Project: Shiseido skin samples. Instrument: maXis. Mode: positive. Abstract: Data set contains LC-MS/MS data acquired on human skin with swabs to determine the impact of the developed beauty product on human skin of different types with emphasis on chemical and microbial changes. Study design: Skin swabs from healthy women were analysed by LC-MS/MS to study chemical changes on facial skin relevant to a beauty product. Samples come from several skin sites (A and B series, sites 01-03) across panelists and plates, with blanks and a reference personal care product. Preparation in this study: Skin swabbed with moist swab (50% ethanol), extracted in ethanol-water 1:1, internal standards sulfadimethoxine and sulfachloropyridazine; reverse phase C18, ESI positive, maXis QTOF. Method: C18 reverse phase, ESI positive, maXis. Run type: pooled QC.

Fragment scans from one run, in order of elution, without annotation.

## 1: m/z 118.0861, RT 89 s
strong (>30%): 118.0846
medium (5-30%): 118.0332
weak (<5%): 118.2694

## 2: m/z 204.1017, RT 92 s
strong (>30%): 176.1037 204.1010
medium (5-30%): 145.0170 184.9693 186.9730

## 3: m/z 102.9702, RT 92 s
strong (>30%): 84.9638

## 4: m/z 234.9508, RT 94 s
strong (>30%): 84.9603 136.0715 198.9334 202.9401 216.9710

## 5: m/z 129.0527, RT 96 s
strong (>30%): 129.0524
medium (5-30%): 113.0588

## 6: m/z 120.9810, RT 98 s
strong (>30%): 84.9601 102.9703
medium (5-30%): 120.9808

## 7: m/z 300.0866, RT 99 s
strong (>30%): 210.0568 218.8954 238.0834 272.0160 300.0862
medium (5-30%): 200.8891 212.0953 235.1987 251.1182 252.9189 256.0940 264.0080 280.9072 281.9306 284.9569 288.9288
weak (<5%): 275.1225

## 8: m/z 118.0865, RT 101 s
strong (>30%): 118.0862
medium (5-30%): 100.9942

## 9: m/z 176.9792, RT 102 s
strong (>30%): 124.9999 134.9839 150.0422 157.9631 157.9989 158.9678 174.9595 176.9763

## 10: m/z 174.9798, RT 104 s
strong (>30%): 174.9832
medium (5-30%): 110.0959 120.9562 130.0394 148.9597 156.1008 156.9602 157.0219 158.9716 164.9597

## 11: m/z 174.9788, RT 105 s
strong (>30%): 146.0303 156.9821 174.9813
medium (5-30%): 130.0376 148.0278 151.0351 156.9572

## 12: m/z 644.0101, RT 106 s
strong (>30%): 644.0058
medium (5-30%): 216.9229 379.1563 393.3570 400.1586 415.8412 447.7945 469.3248 515.8194 535.1388 550.1491 562.7864 563.7686
